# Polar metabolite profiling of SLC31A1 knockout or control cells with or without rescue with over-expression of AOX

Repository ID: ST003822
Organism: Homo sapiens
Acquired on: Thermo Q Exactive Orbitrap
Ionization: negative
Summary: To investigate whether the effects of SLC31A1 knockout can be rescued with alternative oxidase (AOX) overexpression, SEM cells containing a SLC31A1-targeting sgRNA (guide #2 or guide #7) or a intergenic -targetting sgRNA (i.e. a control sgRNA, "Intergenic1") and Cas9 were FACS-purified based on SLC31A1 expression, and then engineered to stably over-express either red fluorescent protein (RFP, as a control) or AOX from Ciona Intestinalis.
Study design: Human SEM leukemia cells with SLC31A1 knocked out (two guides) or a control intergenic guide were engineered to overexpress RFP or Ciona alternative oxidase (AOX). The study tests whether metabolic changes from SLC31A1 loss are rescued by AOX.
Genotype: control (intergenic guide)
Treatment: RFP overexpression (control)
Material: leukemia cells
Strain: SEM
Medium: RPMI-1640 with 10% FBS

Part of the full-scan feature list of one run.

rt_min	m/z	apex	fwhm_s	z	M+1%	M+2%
10.38	149.046	1.1e5	11	-	-	-
10.38	279.073	1.1e5	18	-	-	-
10.38	271.046	1.0e5	17	-	-	-
10.38	107.999	8.5e4	24	-	-	-
10.38	224.980	8.5e4	8	-	-	-
10.38	275.022	7.1e4	8	-	-	-
10.41	295.068	5.5e5	27	1	11	-
10.41	333.060	3.8e5	10	1	13	-
10.41	257.982	2.2e5	4	-	-	-
10.41	197.996	1.9e5	15	-	-	-
10.41	176.936	1.4e5	14	-	-	-
10.41	205.036	9.8e4	26	-	-	-
10.41	157.087	9.7e4	32	-	-	-
10.41	329.052	9.7e4	13	-	-	-
10.41	102.020	8.8e4	27	-	-	-
10.41	154.995	8.5e4	14	-	-	-
10.41	382.551	8.4e4	9	-	-	-
10.41	231.015	8.2e4	13	-	-	-
10.41	94.030	7.6e4	9	-	-	-
10.41	124.994	7.4e4	18	-	-	-
10.43	365.036	1.7e5	11	-	-	-
10.43	461.058	7.1e5	12	1	22	-
10.43	261.949	4.1e5	17	-	-	-
10.43	88.988	3.9e5	84	-	-	-
10.43	365.073	1.9e5	33	-	-	-
10.43	507.044	1.7e5	8	-	-	-
10.43	259.023	1.6e5	15	-	-	-
10.43	389.074	1.6e5	18	-	-	-
10.43	154.003	1.6e5	8	-	-	-
10.43	194.947	1.5e5	12	-	-	-
10.43	133.020	1.4e5	8	-	-	-
10.43	114.020	1.3e5	26	-	-	-
10.43	441.069	1.3e5	18	-	-	-
10.43	175.033	1.1e5	6	-	-	-
10.43	465.091	1.1e5	16	-	-	-
10.43	365.054	1.0e5	9	-	-	-
10.43	273.073	1.0e5	12	-	-	-
10.43	356.063	9.8e4	9	-	-	-
10.43	523.072	9.8e4	12	-	-	-
10.43	521.059	9.3e4	14	-	-	-
10.43	112.004	9.2e4	9	-	-	-
10.43	363.058	9.1e4	6	-	-	-
10.43	304.039	9.0e4	15	-	-	-
10.43	294.084	8.6e4	24	-	-	-
10.43	199.025	8.4e4	15	-	-	-
10.43	437.075	8.2e4	14	-	-	-
10.43	305.033	8.1e4	12	-	-	-
10.43	120.046	7.4e4	6	-	-	-
10.43	155.035	6.9e4	6	-	-	-
10.43	247.027	6.6e4	11	-	-	-
10.46	169.014	1.7e5	33	-	-	-
10.46	421.063	1.5e5	23	-	-	-
10.46	213.041	1.4e5	14	-	-	-
10.46	215.033	1.4e5	11	-	-	-
10.46	324.066	1.1e5	29	-	-	-
10.46	125.995	1.1e5	14	-	-	-
10.46	195.030	9.2e4	12	-	-	-
10.46	345.059	8.8e4	11	-	-	-
10.46	174.041	7.1e4	18	-	-	-
10.46	522.976	6.9e4	9	-	-	-
10.48	349.023	1.2e6	14	-	-	-
10.48	161.046	8.1e5	15	-	-	-
10.48	303.036	8.0e5	15	-	-	-
10.48	537.054	3.9e5	6	1	12	-
10.48	379.069	3.2e5	14	-	-	-
10.48	348.027	3.1e5	12	-	-	-
10.48	259.046	2.4e5	13	-	-	-
10.48	279.036	2.3e5	24	-	-	-
10.48	154.004	1.9e5	9	-	-	-
10.48	539.070	1.5e5	14	1	31	-
10.48	201.041	1.5e5	50	-	-	-
10.48	239.078	1.5e5	13	-	-	-
10.48	481.065	1.4e5	17	-	-	-
10.48	511.076	1.2e5	33	-	-	-
10.48	304.992	1.0e5	6	-	-	-
10.48	509.060	9.1e4	21	-	-	-
10.48	121.041	8.9e4	23	-	-	-
10.48	166.055	8.6e4	30	-	-	-
10.48	182.059	8.5e4	6	-	-	-
10.48	157.051	7.6e4	12	-	-	-
10.48	392.092	6.9e4	14	-	-	-
10.48	463.054	6.8e4	12	-	-	-
10.50	275.041	7.1e5	12	1	10	7
10.50	579.103	1.9e5	17	-	-	-
10.50	395.064	8.7e4	7	-	-	-
10.51	136.033	1.6e6	5	-	-	-
10.51	392.016	1.2e6	9	-	-	-
10.51	168.991	3.9e5	11	-	-	-
10.51	197.997	2.5e5	11	-	-	-
10.51	381.069	2.1e5	17	1	24	-
10.51	257.031	1.8e5	15	-	-	-
10.51	326.975	1.7e5	14	-	-	-
10.51	328.938	1.2e5	10	-	-	-
10.51	197.913	9.2e4	33	-	-	-
10.51	143.035	8.5e4	8	-	-	-
10.51	357.971	7.9e4	9	-	-	-
10.51	174.947	7.1e4	8	-	-	-
10.53	536.058	1.0e5	6	-	-	-
10.53	99.009	1.4e6	8	-	-	-
10.53	88.988	5.0e5	6	-	-	-
10.53	521.116	1.9e5	15	1	27	-
10.53	321.028	1.4e5	20	-	-	-
10.53	108.992	9.2e4	17	-	-	-
10.53	357.047	8.8e4	13	-	-	-
10.53	555.122	7.8e4	5	-	-	-
10.53	468.090	7.6e4	9	-	-	-
10.53	237.025	7.3e4	8	-	-	-
10.53	479.050	7.1e4	8	-	-	-
10.55	578.107	6.9e4	11	-	-	-
10.56	386.016	1.1e5	9	-	-	-
10.56	185.112	1.0e5	33	-	-	-
10.56	390.955	6.8e4	11	-	-	-
10.58	422.977	2.2e5	11	-	-	-
10.58	127.004	1.3e6	17	-	-	-
10.58	135.023	7.2e5	12	-	-	-
10.58	135.021	3.2e5	12	-	-	-
10.58	249.062	2.7e5	14	-	-	-
10.58	116.035	2.1e5	304	-	-	-
10.58	459.001	1.8e5	23	1	25	-
10.58	531.084	1.5e5	9	-	-	-
10.58	424.055	1.5e5	28	-	-	-
10.58	200.986	1.3e5	30	-	-	-
10.58	493.064	1.3e5	28	-	-	-
10.58	453.034	1.2e5	5	-	-	-
10.58	422.792	1.2e5	6	-	-	-
10.58	86.001	1.1e5	15	-	-	-
10.58	599.111	1.1e5	18	-	-	-
10.58	332.063	1.0e5	14	-	-	-
10.58	625.110	9.9e4	6	-	-	-
10.58	272.041	8.9e4	9	-	-	-
10.58	125.995	8.8e4	6	-	-	-
10.58	365.017	8.3e4	20	-	-	-
10.58	262.029	8.1e4	11	-	-	-
10.58	458.041	7.4e4	38	-	-	-
10.58	623.095	7.4e4	5	-	-	-
10.58	501.074	6.9e4	3	-	-	-
10.58	249.042	6.7e4	6	-	-	-
10.58	474.975	6.6e4	6	-	-	-
10.58	292.068	6.6e4	6	-	-	-
10.60	437.019	1.6e6	21	1	13	-
10.60	422.964	2.3e5	29	-	-	-
10.60	485.080	7.6e4	15	-	-	-
10.60	421.969	6.8e4	21	-	-	-
10.61	135.024	1.6e6	6	-	-	-
10.61	135.034	1.1e6	11	-	-	-
10.61	135.073	5.9e5	15	-	-	-
10.61	157.012	3.7e5	46	-	-	-
10.61	72.993	3.4e5	14	-	-	-
10.61	207.023	2.8e5	6	-	-	-
10.61	283.265	2.2e5	50	-	-	-
10.61	153.031	1.6e5	59	-	-	-
10.61	262.057	1.4e5	5	-	-	-
10.61	129.031	1.2e5	92	-	-	-
10.61	138.038	1.1e5	14	-	-	-
10.61	84.009	9.9e4	20	-	-	-
10.61	556.981	7.8e4	11	-	-	-
10.61	598.104	6.8e4	14	-	-	-
10.61	667.025	6.8e4	43	-	-	-
10.63	261.025	7.8e5	12	-	-	-
10.63	247.046	5.6e5	14	1	11	-
10.63	273.025	4.0e5	17	1	21	-
10.63	108.004	2.9e5	55	-	-	-
10.63	135.013	2.5e5	9	-	-	-
10.63	195.051	2.0e5	18	-	-	-
10.63	134.985	1.8e5	6	-	-	-
10.63	135.045	1.5e5	8	-	-	-
10.63	423.252	1.3e5	8	-	-	-
10.63	228.984	1.2e5	6	-	-	-
10.63	89.006	9.9e4	14	-	-	-
10.63	239.004	9.8e4	12	-	-	-
10.63	76.012	8.9e4	6	-	-	-
10.63	394.080	8.8e4	9	-	-	-
10.63	466.090	7.9e4	26	-	-	-
10.63	99.020	7.3e4	17	-	-	-
10.63	437.096	6.7e4	15	-	-	-
10.63	495.080	6.6e4	5	-	-	-
10.65	279.053	4.9e5	17	1	9	-
10.66	217.036	1.5e6	14	1	7	-
10.66	456.993	8.7e5	18	1	20	-
10.66	88.988	8.6e5	12	-	-	-
10.66	351.038	8.5e5	30	1	16	-
10.66	307.048	7.4e5	9	-	-	-
10.66	228.997	5.3e5	46	-	-	-
10.66	467.085	2.9e5	19	-	-	-
10.66	438.982	2.3e5	13	-	-	-
10.66	534.969	1.8e5	9	1	20	46
10.66	105.757	1.5e5	15	-	-	-
10.66	171.103	1.5e5	480	-	-	-
10.66	74.001	1.5e5	12	-	-	-
10.66	182.997	1.5e5	8	-	-	-
10.66	306.052	1.5e5	15	-	-	-
10.66	422.786	1.4e5	8	-	-	-
10.66	647.007	1.4e5	9	1	52	-
10.66	206.935	9.8e4	20	-	-	-
10.66	497.057	9.1e4	18	-	-	-
10.66	101.005	8.6e4	8	-	-	-
10.66	244.971	7.7e4	5	-	-	-
10.66	460.080	6.6e4	5	-	-	-
10.66	261.966	6.6e4	3	-	-	-
10.68	291.036	2.2e5	26	-	-	-
10.68	311.062	9.7e5	15	1	11	-
10.68	207.026	3.7e5	12	-	-	-
10.68	452.993	2.6e5	12	-	-	-
10.68	278.058	1.5e5	18	-	-	-
10.68	289.033	1.4e5	9	-	-	-
10.68	197.010	1.3e5	21	-	-	-
10.68	157.051	1.0e5	6	-	-	-
10.68	440.998	9.2e4	11	-	-	-
10.68	343.032	8.3e4	15	-	-	-
10.68	118.023	6.7e4	8	-	-	-
10.71	78.959	3.0e5	5	-	-	-
10.71	164.057	2.1e5	11	-	-	-
10.71	207.023	1.7e5	9	-	-	-
10.71	145.051	1.7e5	111	-	-	-
10.71	115.040	1.1e5	6	-	-	-
10.73	445.062	1.0e5	19	-	-	-
10.74	136.041	2.3e5	97	-	-	-
10.74	118.030	1.8e5	12	-	-	-
10.74	368.009	7.6e4	9	-	-	-
10.76	135.036	1.0e6	26	-	-	-
10.76	317.052	2.1e5	12	-	-	-
10.76	154.996	1.4e5	6	-	-	-
10.76	146.025	1.4e5	316	-	-	-
10.76	422.791	1.0e5	9	-	-	-
10.76	177.041	1.0e5	9	-	-	-
10.76	101.061	9.8e4	12	-	-	-
10.76	251.041	8.7e4	22	-	-	-
10.76	197.913	8.1e4	6	-	-	-
10.76	223.028	7.8e4	6	-	-	-
10.76	423.261	7.5e4	9	-	-	-
10.76	172.958	7.4e4	8	-	-	-
10.76	282.055	7.0e4	3	-	-	-
10.78	380.037	5.0e5	22	1	36	-
10.78	350.042	2.3e5	15	-	-	-
10.78	423.071	2.1e5	37	-	-	-
10.78	317.016	2.1e5	9	1	20	-
10.79	378.037	1.0e6	20	-	-	-
10.79	362.042	7.4e5	21	-	-	-
10.79	282.020	3.8e5	8	-	-	-
10.79	527.958	2.3e5	16	1	22	-
10.79	176.020	2.1e5	11	-	-	-
10.79	197.996	2.0e5	8	-	-	-
10.79	189.021	1.7e5	23	-	-	-
10.79	229.036	1.5e5	14	-	-	-
10.79	439.092	1.3e5	11	-	-	-
10.79	527.069	1.1e5	25	1	20	-
10.79	171.067	1.1e5	6	-	-	-
10.79	355.052	1.0e5	32	-	-	-
10.79	130.015	8.7e4	21	-	-	-
10.79	164.035	8.4e4	6	-	-	-
10.79	241.218	6.7e4	8	-	-	-
10.81	505.989	5.3e5	16	1	12	-
10.81	391.033	2.5e5	4	-	-	-
10.81	257.982	1.2e5	8	-	-	-
10.81	611.021	8.2e4	15	-	-	-
10.81	88.988	6.6e5	6	-	-	-
10.81	135.014	2.3e5	9	-	-	-
10.81	104.035	2.0e5	9	-	-	-
10.81	134.047	1.3e5	23	-	-	-
10.81	185.112	8.6e4	23	-	-	-
10.81	442.976	8.5e4	9	-	-	-
10.81	223.046	8.0e4	6	-	-	-
10.81	153.946	7.7e4	8	-	-	-
10.81	158.925	7.6e4	8	-	-	-
10.83	578.961	6.6e4	17	-	-	-
10.84	461.058	4.8e5	15	-	-	-
10.84	323.029	3.2e5	10	1	13	-
10.84	379.068	3.2e5	13	-	-	-
10.84	263.475	2.5e5	14	-	-	-
10.84	135.040	1.8e5	6	-	-	-
10.84	139.004	9.8e4	43	-	-	-
10.84	424.965	8.1e4	13	-	-	-
10.84	102.020	7.5e4	14	-	-	-
10.86	380.065	1.2e6	16	-	-	-
10.86	633.001	1.6e5	13	1	24	-
10.86	135.025	8.4e5	18	-	-	-
10.86	86.025	1.1e5	73	-	-	-
10.86	190.036	1.1e5	6	-	-	-
10.86	181.992	1.0e5	17	-	-	-
10.86	143.035	8.7e4	11	-	-	-
10.86	359.990	8.4e4	11	-	-	-
10.86	539.126	8.0e4	29	-	-	-
10.86	187.098	7.7e4	18	-	-	-
10.89	135.026	6.3e5	6	-	-	-
10.89	254.991	2.4e5	11	-	-	-
10.89	179.020	8.9e4	20	-	-	-
10.89	166.055	8.4e4	37	-	-	-
10.89	135.945	7.8e4	12	-	-	-
10.91	289.116	8.9e4	11	-	-	-
10.91	309.047	8.1e5	19	1	12	-
10.91	87.009	8.0e5	8	-	-	-
10.91	78.959	3.2e5	21	-	-	-
10.91	96.977	2.2e5	118	-	-	-
10.91	462.061	1.5e5	13	-	-	-
10.91	570.075	1.4e5	11	-	-	-
10.91	249.026	1.3e5	19	-	-	-
10.91	135.045	9.7e4	6	-	-	-
10.91	107.991	7.3e4	14	-	-	-
10.91	268.039	7.0e4	14	-	-	-
10.91	332.063	6.6e4	5	-	-	-
10.93	602.988	1.1e5	6	-	-	-
10.94	88.988	6.6e5	11	-	-	-
10.94	257.982	6.0e5	4	-	-	-
10.94	396.961	3.8e5	5	1	14	-
10.94	138.986	1.4e5	14	-	-	-
10.94	259.985	1.2e5	3	-	-	-
10.94	335.074	1.0e5	12	-	-	-
10.94	135.056	1.0e5	25	-	-	-
10.94	154.995	9.6e4	8	-	-	-
10.94	175.036	8.6e4	11	-	-	-
10.94	263.977	7.2e4	12	-	-	-
10.96	362.051	6.7e5	15	-	-	-
10.96	241.012	3.3e5	11	-	-	-
10.96	335.990	7.0e4	15	-	-	-
10.96	275.041	7.2e5	14	1	12	-
10.96	132.030	1.5e5	12	-	-	-
10.96	112.999	1.5e5	69	-	-	-
10.96	329.052	1.3e5	12	-	-	-
10.96	121.041	9.6e4	66	-	-	-
10.96	307.989	8.6e4	7	-	-	-
10.96	308.981	7.5e4	6	-	-	-
10.96	350.976	7.2e4	7	-	-	-
10.96	208.986	6.8e4	9	-	-	-
10.96	259.023	6.8e4	11	-	-	-
10.99	451.074	7.3e5	15	1	19	-
10.99	263.041	2.6e5	19	-	-	-
10.99	299.041	2.6e5	11	-	-	-
10.99	431.084	2.3e5	11	1	19	-
10.99	483.044	1.7e5	17	-	-	-
10.99	357.047	1.6e5	11	1	22	-
10.99	199.171	1.5e5	129	-	-	-
10.99	422.993	1.3e5	14	-	-	-
10.99	363.056	1.1e5	18	-	-	-
10.99	435.115	1.0e5	23	-	-	-
10.99	201.004	9.4e4	20	-	-	-
10.99	509.060	9.0e4	15	-	-	-
10.99	198.060	9.0e4	18	-	-	-
10.99	319.045	8.5e4	15	-	-	-
10.99	101.061	8.1e4	26	-	-	-
10.99	160.025	6.8e4	12	-	-	-
10.99	482.048	6.7e4	9	-	-	-
11.01	417.069	1.3e5	20	-	-	-
11.01	281.052	3.0e5	38	-	-	-
11.01	197.995	2.3e5	26	-	-	-
11.01	134.987	2.2e5	8	-	-	-
11.01	477.070	2.0e5	35	1	17	-
11.01	154.003	1.7e5	6	-	-	-
11.01	495.080	8.8e4	23	-	-	-
11.01	135.046	8.1e4	11	-	-	-
11.03	422.977	6.8e4	8	-	-	-
11.04	135.025	5.0e5	12	-	-	-
11.04	108.004	3.0e5	17	-	-	-
11.04	197.977	2.1e5	14	-	-	-
11.04	479.105	2.0e5	27	1	30	-
11.04	136.041	2.0e5	415	-	-	-
11.04	310.989	1.3e5	8	-	-	-
11.04	221.031	1.2e5	24	-	-	-
11.04	138.002	1.0e5	57	-	-	-
11.04	157.087	1.0e5	26	-	-	-
11.04	154.994	9.7e4	35	-	-	-
11.04	207.005	8.4e4	6	-	-	-
11.04	123.056	7.7e4	20	-	-	-
11.04	99.020	6.7e4	6	-	-	-
11.07	99.009	1.2e6	11	-	-	-
11.07	87.009	8.2e5	11	-	-	-
11.07	71.014	3.0e5	12	-	-	-
11.07	505.085	2.0e5	15	1	28	-
11.07	557.082	1.9e5	14	-	-	-
11.07	153.990	1.7e5	9	-	-	-
11.07	206.031	1.3e5	14	-	-	-
11.07	112.004	1.2e5	11	-	-	-
11.07	177.041	1.0e5	25	-	-	-
11.07	421.043	8.4e4	6	-	-	-
11.07	134.025	8.3e4	17	-	-	-
11.07	144.031	8.0e4	21	-	-	-
11.07	519.100	7.6e4	44	-	-	-
11.07	127.040	7.6e4	18	-	-	-
11.07	157.051	7.5e4	12	-	-	-
11.07	555.067	6.7e4	20	-	-	-
11.09	285.073	1.6e5	10	-	-	-
11.09	242.176	7.0e4	21	-	-	-
11.09	88.988	5.2e5	9	-	-	-
11.09	343.032	3.6e5	21	-	-	-
11.09	118.994	1.1e5	8	-	-	-
11.09	185.987	9.0e4	51	-	-	-
11.09	295.031	8.9e4	14	-	-	-
11.09	426.043	8.7e4	14	-	-	-
11.09	128.007	6.8e4	11	-	-	-
11.11	303.084	3.8e5	12	1	14	-
11.12	334.011	1.3e6	11	-	-	-
11.12	246.991	4.9e5	7	-	-	-
11.12	72.993	3.5e5	17	-	-	-
11.12	263.022	2.7e5	12	-	-	-
11.12	184.986	1.8e5	15	-	-	-
11.12	245.994	1.8e5	5	-	-	-
11.12	365.018	1.7e5	9	1	27	-
11.12	154.003	1.6e5	8	-	-	-
11.12	368.977	1.2e5	12	-	-	-
11.12	290.021	1.0e5	12	-	-	-
11.12	172.958	9.0e4	29	-	-	-
